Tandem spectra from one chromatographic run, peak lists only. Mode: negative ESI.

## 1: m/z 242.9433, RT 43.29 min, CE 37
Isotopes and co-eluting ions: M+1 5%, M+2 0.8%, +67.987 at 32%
{"MZ": [51.063, 64.009, 64.886, 67.916, 95.911, 118.966, 129.953, 146.961, 174.956, 191.896], "y": [7, 7, 8, 7, 7, 14, 7, 60, 100, 8]}

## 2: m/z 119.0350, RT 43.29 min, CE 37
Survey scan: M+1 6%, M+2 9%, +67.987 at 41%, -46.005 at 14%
{"MZ": [58.120, 58.719, 61.718, 72.993, 77.614, 119.036], "y": [50, 67, 57, 69, 58, 100]}

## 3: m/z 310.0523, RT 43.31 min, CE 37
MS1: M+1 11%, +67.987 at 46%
{"MZ": [102.056, 143.008, 170.044, 183.161, 236.956], "y": [87, 59, 100, 57, 54]}

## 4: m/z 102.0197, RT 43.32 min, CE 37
{"MZ": [57.939, 58.004, 62.337, 65.717, 84.658], "y": [100, 97, 95, 83, 93]}

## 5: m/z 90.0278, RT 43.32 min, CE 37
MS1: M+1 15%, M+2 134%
{"MZ": [72.457, 90.028], "y": [79, 100]}

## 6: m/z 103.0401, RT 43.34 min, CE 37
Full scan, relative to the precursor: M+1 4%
{"MZ": [57.703, 59.014, 83.164, 91.690, 96.845, 103.040], "y": [90, 83, 97, 77, 68, 100]}

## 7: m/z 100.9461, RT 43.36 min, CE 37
{"MZ": [51.764, 51.904, 69.637, 94.279, 100.946], "y": [6, 6, 7, 7, 100]}

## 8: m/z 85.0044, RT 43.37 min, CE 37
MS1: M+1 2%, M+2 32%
{"MZ": [72.491, 85.004], "y": [7, 100]}

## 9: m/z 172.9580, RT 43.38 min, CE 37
{"MZ": [75.009, 154.947, 172.958], "y": [100, 42, 3]}

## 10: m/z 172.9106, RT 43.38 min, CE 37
{"MZ": [75.009, 154.948], "y": [100, 32]}

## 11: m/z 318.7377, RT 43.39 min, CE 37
{"MZ": [52.968, 84.962, 126.905, 318.738], "y": [4, 5, 19, 100]}

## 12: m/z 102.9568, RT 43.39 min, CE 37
{"MZ": [54.722, 57.035, 58.091, 64.801, 81.246], "y": [92, 100, 82, 97, 91]}

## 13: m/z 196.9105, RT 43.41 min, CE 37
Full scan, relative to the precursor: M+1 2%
{"MZ": [54.617, 63.572, 105.487, 126.905, 148.245, 161.017, 196.911], "y": [4, 3, 4, 100, 4, 4, 16]}

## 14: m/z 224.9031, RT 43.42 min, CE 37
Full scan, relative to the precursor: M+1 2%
{"MZ": [126.905, 224.904], "y": [100, 3]}

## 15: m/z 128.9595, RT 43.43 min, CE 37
{"MZ": [53.536, 59.891, 65.074, 78.346, 84.737, 89.267], "y": [93, 90, 88, 98, 93, 100]}

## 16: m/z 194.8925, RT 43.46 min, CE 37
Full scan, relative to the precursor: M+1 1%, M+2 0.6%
{"MZ": [126.905], "y": [100]}

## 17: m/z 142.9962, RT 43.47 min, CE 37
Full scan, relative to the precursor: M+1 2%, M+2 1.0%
{"MZ": [72.288, 75.009, 99.188], "y": [9, 100, 5]}

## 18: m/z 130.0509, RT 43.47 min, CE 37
{"MZ": [70.211, 80.764, 84.557, 88.041, 99.533], "y": [48, 55, 46, 100, 45]}

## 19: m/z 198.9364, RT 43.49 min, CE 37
{"MZ": [98.956, 114.951, 116.923, 142.947], "y": [30, 43, 24, 100]}

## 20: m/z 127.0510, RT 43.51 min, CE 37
{"MZ": [126.905], "y": [100]}

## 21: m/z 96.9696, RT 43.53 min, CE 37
{"MZ": [69.453, 73.865, 78.959, 96.970], "y": [6, 6, 100, 11]}

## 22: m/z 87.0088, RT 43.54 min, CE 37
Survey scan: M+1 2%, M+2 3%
{"MZ": [50.769, 74.434], "y": [89, 100]}

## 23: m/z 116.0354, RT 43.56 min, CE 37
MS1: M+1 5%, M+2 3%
{"MZ": [53.203, 66.773, 99.517], "y": [78, 86, 100]}

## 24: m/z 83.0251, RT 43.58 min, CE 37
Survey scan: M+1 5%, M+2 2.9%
{"MZ": [51.169, 55.501, 56.369, 65.119, 81.268, 83.025], "y": [12, 10, 9, 12, 12, 100]}

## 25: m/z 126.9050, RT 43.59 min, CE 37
{"MZ": [126.905], "y": [100]}

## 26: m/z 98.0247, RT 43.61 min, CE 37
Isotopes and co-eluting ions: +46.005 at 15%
{"MZ": [70.600, 71.631, 79.359, 84.178, 89.528, 94.908, 96.171], "y": [93, 100, 96, 85, 87, 97, 94]}

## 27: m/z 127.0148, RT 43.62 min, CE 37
{"MZ": [126.905], "y": [100]}

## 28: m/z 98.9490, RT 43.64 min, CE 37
{"MZ": [59.661, 71.634, 71.637, 82.954, 98.949], "y": [2, 4, 6, 3, 100]}

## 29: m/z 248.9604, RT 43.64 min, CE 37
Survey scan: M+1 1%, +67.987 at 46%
{"MZ": [54.567, 71.454, 89.330, 92.544, 95.529, 112.986, 124.417, 128.107, 146.498, 169.449, 233.163], "y": [13, 13, 13, 12, 14, 100, 12, 14, 12, 14, 13]}

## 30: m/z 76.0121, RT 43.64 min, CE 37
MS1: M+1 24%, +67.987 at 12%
{"MZ": [50.601, 51.530, 76.012], "y": [15, 15, 100]}

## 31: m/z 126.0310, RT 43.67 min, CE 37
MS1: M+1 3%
{"MZ": [69.385, 72.364, 75.557, 77.911, 87.196, 113.084, 126.031], "y": [82, 99, 82, 97, 88, 78, 100]}

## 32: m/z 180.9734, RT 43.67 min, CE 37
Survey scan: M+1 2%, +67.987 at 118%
{"MZ": [69.203, 72.024, 112.986, 122.325, 136.984], "y": [27, 100, 100, 26, 42]}

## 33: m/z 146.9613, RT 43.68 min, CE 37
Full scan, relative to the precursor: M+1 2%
{"MZ": [89.094, 105.358, 112.363], "y": [100, 91, 95]}

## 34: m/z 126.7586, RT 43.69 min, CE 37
{"MZ": [126.905], "y": [100]}

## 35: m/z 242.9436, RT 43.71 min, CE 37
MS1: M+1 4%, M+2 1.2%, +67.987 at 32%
{"MZ": [91.028, 118.967, 146.961, 174.956, 208.047], "y": [9, 37, 59, 100, 9]}

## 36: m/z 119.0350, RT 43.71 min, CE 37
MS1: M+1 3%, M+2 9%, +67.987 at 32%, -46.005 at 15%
{"MZ": [65.959, 72.993, 75.009, 89.086, 91.079, 93.039, 119.036], "y": [69, 77, 60, 54, 58, 58, 100]}

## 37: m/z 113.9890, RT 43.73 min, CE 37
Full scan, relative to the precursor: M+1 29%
{"MZ": [59.310, 65.963, 69.705, 70.180, 73.586, 98.289, 104.749], "y": [72, 81, 91, 100, 95, 87, 82]}

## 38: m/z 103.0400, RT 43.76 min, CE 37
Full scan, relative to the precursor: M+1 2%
{"MZ": [69.403, 71.212], "y": [15, 100]}

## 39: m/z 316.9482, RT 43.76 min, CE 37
{"MZ": [112.985, 126.905, 234.037], "y": [100, 93, 12]}

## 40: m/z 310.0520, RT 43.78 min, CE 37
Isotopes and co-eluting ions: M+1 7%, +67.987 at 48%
{"MZ": [66.024, 102.056, 143.858, 169.031, 174.079, 300.357], "y": [49, 100, 54, 54, 65, 50]}

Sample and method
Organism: Mus musculus
Mass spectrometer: Thermo Q Exactive Plus Orbitrap
Study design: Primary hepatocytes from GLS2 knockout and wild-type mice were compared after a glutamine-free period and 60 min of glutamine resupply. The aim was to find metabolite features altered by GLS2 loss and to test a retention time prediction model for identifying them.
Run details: genotype: GLS2 knockout; treatment: 5 mM glutamine resupply after glutamine-free medium; material: primary hepatocytes; time: 60 min after glutamine; chromatography: Other; HILICpak VT50 2D column (150 mm x 2.0 mm, 5 µm particle size, Shodex, Japan)
Study: GLS2KO vs WT mouse hepatocytes
